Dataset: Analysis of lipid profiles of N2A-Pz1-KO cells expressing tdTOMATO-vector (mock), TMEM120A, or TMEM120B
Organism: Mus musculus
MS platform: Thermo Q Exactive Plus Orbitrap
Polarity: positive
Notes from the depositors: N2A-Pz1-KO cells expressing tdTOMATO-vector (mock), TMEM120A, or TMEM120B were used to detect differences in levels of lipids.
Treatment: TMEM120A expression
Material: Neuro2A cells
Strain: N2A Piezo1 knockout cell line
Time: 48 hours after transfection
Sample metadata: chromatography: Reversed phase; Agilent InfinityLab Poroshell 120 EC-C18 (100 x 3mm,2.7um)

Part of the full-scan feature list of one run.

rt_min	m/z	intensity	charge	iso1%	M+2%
13.65	565.5546	1.3e5	-	-	-
13.66	759.0702	4.8e5	-	-	-
13.66	693.5255	2.9e5	-	-	-
13.66	760.8144	2.6e5	-	-	-
13.66	678.5319	1.9e5	-	-	-
13.66	823.6036	1.4e5	-	-	-
13.67	1151.3618	3.6e5	1	86	-
13.67	1138.8562	2.8e5	-	-	-
13.67	818.6372	2.5e5	-	-	-
13.67	634.4285	2.2e5	-	-	-
13.67	1139.3575	1.9e5	-	-	-
13.68	752.5793	6.9e5	-	-	-
13.68	819.6079	5.1e5	-	-	-
13.69	842.6232	6.3e5	-	-	-
13.69	692.5221	5.5e5	-	-	-
13.69	560.5003	4.8e5	-	-	-
13.69	759.9139	2.8e5	1	49	-
13.69	936.6514	2.2e5	-	-	-
13.70	707.5771	6.1e5	-	-	-
13.70	1151.8641	3.9e5	2	78	-
13.70	731.5400	3.7e5	-	-	-
13.70	664.5263	3.3e5	-	-	-
13.70	756.5890	2.0e5	-	-	-
13.70	799.5412	1.5e5	-	-	-
13.70	835.6871	3.9e5	1	62	-
13.70	759.6275	3.5e5	-	-	-
13.70	639.6387	3.2e5	-	-	-
13.70	625.6232	2.6e5	-	-	-
13.70	822.5989	2.3e5	-	-	-
13.71	1194.8157	7.6e5	1	83	33
13.71	823.6491	3.9e5	-	-	-
13.71	495.4397	3.2e5	-	-	-
13.71	820.3329	2.7e5	-	-	-
13.72	760.8659	2.4e5	-	-	-
13.74	1164.8719	3.4e5	-	-	-
13.74	821.6712	2.4e5	-	-	-
13.75	818.6046	7.2e5	-	-	-
13.75	580.4923	2.9e5	-	-	-
13.75	380.2784	1.7e5	-	-	-
13.75	561.5033	1.4e5	-	-	-
13.76	728.5472	4.9e5	-	-	-
13.76	778.5931	4.9e5	-	-	-
13.76	785.2907	2.5e5	-	-	-
13.76	760.9713	2.5e5	-	-	-
13.76	875.3041	2.4e5	-	-	-
13.76	448.3493	1.7e5	-	-	-
13.76	366.2631	1.5e5	-	-	-
13.77	776.5567	5.1e5	-	-	-
13.77	874.7070	3.9e5	-	-	-
13.77	691.5462	2.6e5	-	-	-
13.77	332.1484	2.0e5	-	-	-
13.78	785.0826	7.8e5	-	-	-
13.78	786.3153	4.0e5	-	-	-
13.78	819.6583	2.2e5	-	-	-
13.79	847.6589	8.1e5	1	34	-
13.79	703.5448	6.6e5	-	-	-
13.79	799.2591	3.8e5	-	-	-
13.79	750.5914	3.5e5	-	-	-
13.79	798.0920	2.0e5	-	-	-
13.80	823.6239	4.6e5	-	-	-
13.80	863.7101	4.5e5	-	-	-
13.80	860.6150	4.2e5	-	-	-
13.80	613.1806	3.3e5	-	-	-
13.80	746.6230	3.3e5	-	-	-
13.80	533.8835	2.6e5	-	-	-
13.80	777.5608	2.6e5	-	-	-
13.81	392.2867	3.8e5	-	-	-
13.81	818.3401	2.0e5	-	-	-
13.81	759.9172	1.7e5	-	-	-
13.82	801.3252	5.3e5	-	-	-
13.82	564.5343	4.2e5	-	-	-
13.82	420.3181	3.7e5	-	-	-
13.83	371.3148	6.2e5	-	-	-
13.83	733.2733	3.2e5	-	-	-
13.83	399.2498	2.6e5	-	-	-
13.83	821.3341	1.9e5	-	-	-
13.83	873.7037	7.3e5	-	-	-
13.83	612.1799	6.1e5	-	-	-
13.83	889.7254	2.6e5	-	-	-
13.83	449.3294	1.9e5	-	-	-
13.84	462.3416	6.2e5	-	-	-
13.85	949.2822	5.3e5	-	-	-
13.85	760.0721	1.9e5	-	-	-
13.86	690.5418	3.8e5	-	-	-
13.86	821.7094	3.6e5	-	-	-
13.87	743.5745	8.2e5	-	-	-
13.87	745.6207	3.7e5	-	-	-
13.88	824.6142	3.3e5	-	-	-
13.88	724.6006	2.3e5	-	-	-
13.88	760.9665	2.1e5	-	-	-
13.88	603.5116	1.6e5	-	-	-
13.88	950.2852	1.5e5	-	-	-
13.89	772.6099	8.7e5	-	-	-
13.89	362.2246	4.0e5	-	-	-
13.89	791.5376	3.6e5	-	-	-
13.89	814.5335	3.0e5	-	-	-
13.89	521.4555	2.6e5	-	-	-
13.89	765.6330	1.8e5	-	-	-
13.89	577.4995	1.3e5	-	-	-
13.89	848.6338	3.3e5	-	-	-
13.89	791.3416	2.3e5	-	-	-
13.89	782.6040	2.2e5	-	-	-
13.89	870.6196	1.8e5	-	-	-
13.89	822.7139	1.7e5	-	-	-
13.90	808.6413	3.5e5	-	-	-
13.90	538.5381	3.3e5	-	-	-
13.90	565.5374	2.7e5	-	-	-
13.91	419.3146	8.0e5	-	-	-
13.91	818.5687	4.2e5	1	69	-
13.92	660.5399	4.7e5	-	-	-
13.92	864.6314	4.4e5	-	-	-
13.92	869.6715	2.4e5	-	-	-
13.92	822.5983	1.9e5	-	-	-
13.92	825.6181	1.6e5	-	-	-
13.92	628.8628	1.4e5	-	-	-
13.93	552.5344	3.5e5	-	-	-
13.93	379.2512	2.6e5	-	-	-
13.93	809.6478	2.4e5	-	-	-
13.93	834.7122	2.1e5	-	-	-
13.93	461.3662	1.9e5	-	-	-
13.93	315.1220	1.8e5	-	-	-
13.93	805.6116	1.6e5	-	-	-
13.94	802.6211	7.1e5	-	-	-
13.94	448.3260	6.0e5	-	-	-
13.94	863.6334	4.0e5	-	-	-
13.94	544.4927	2.2e5	-	-	-
13.94	372.3182	1.4e5	-	-	-
13.95	759.6089	7.8e5	-	-	-
13.95	679.5456	3.5e5	-	-	-
13.95	847.6888	2.9e5	-	-	-
13.95	730.5638	2.9e5	-	-	-
13.95	316.3203	1.9e5	-	-	-
13.95	403.2319	1.6e5	-	-	-
13.95	550.6279	1.4e5	-	-	-
13.96	847.7250	8.2e5	1	46	-
13.96	815.6240	5.2e5	-	-	-
13.96	774.3152	2.6e5	-	-	-
13.96	463.3450	2.3e5	-	-	-
13.96	332.1485	1.5e5	-	-	-
13.96	905.3514	5.5e5	-	-	-
13.96	360.1797	2.5e5	-	-	-
13.96	804.6099	2.3e5	-	-	-
13.96	583.5287	2.3e5	-	-	-
13.96	453.4853	2.2e5	-	-	-
13.96	780.5520	2.0e5	-	-	-
13.96	745.9549	1.7e5	-	-	-
13.97	833.7086	4.3e5	-	-	-
13.97	781.6166	1.5e5	-	-	-
13.98	678.5419	8.0e5	-	-	-
13.98	547.5165	5.3e5	1	35	-
13.98	583.5118	4.2e5	-	-	-
13.98	686.1996	3.6e5	-	-	-
13.98	529.4609	3.1e5	-	-	-
13.98	863.7193	2.1e5	-	-	-
13.98	632.5239	2.1e5	-	-	-
13.98	733.2730	1.7e5	-	-	-
13.99	765.6082	8.1e5	-	-	-
13.99	612.6394	6.7e5	1	46	-
13.99	898.2491	3.6e5	-	-	-
13.99	488.4667	1.7e5	-	-	-
13.99	328.3201	1.2e5	-	-	-
14.00	757.6368	3.1e5	-	-	-
14.00	849.7032	2.2e5	-	-	-
14.01	821.6231	5.8e5	-	-	-
14.01	850.6517	2.4e5	-	-	-
14.01	563.4663	1.6e5	-	-	-
14.02	685.2019	6.6e5	-	-	-
14.02	484.4505	6.0e5	1	49	-
14.02	452.4817	4.3e5	-	-	-
14.02	922.3578	2.8e5	-	-	-
14.02	888.3250	5.4e5	-	-	-
14.02	862.6304	5.3e5	-	-	-
14.02	844.6384	3.7e5	-	-	-
14.02	825.6659	3.4e5	-	-	-
14.02	687.1992	2.9e5	-	-	-
14.02	816.5500	2.7e5	-	-	-
14.02	906.3545	2.2e5	-	-	-
14.02	621.9732	1.9e5	-	-	-
14.02	547.4714	1.6e5	-	-	-
14.03	481.5084	8.5e5	-	-	-
14.03	750.6162	6.1e5	-	-	-
14.03	707.5668	2.4e5	-	-	-
14.03	550.6276	1.6e5	-	-	-
14.04	756.6336	4.7e5	-	-	-
14.04	784.6202	3.1e5	-	-	-
14.04	780.6101	2.8e5	-	-	-
14.04	609.5273	2.3e5	-	-	-
14.04	570.5085	2.0e5	-	-	-
14.04	806.5672	1.7e5	-	-	-
14.04	566.9126	1.2e5	-	-	-
14.05	875.7193	5.3e5	-	-	-
14.05	820.5830	3.0e5	-	-	-
14.05	686.5554	1.7e5	-	-	-
14.06	872.6360	7.1e5	-	-	-
14.06	889.3283	3.0e5	-	-	-
14.06	549.5424	2.1e5	-	-	-
14.07	735.6081	7.2e5	1	31	-
14.07	813.6730	6.5e5	-	-	-
14.07	607.3772	2.4e5	-	-	-
14.07	779.1029	2.4e5	-	-	-
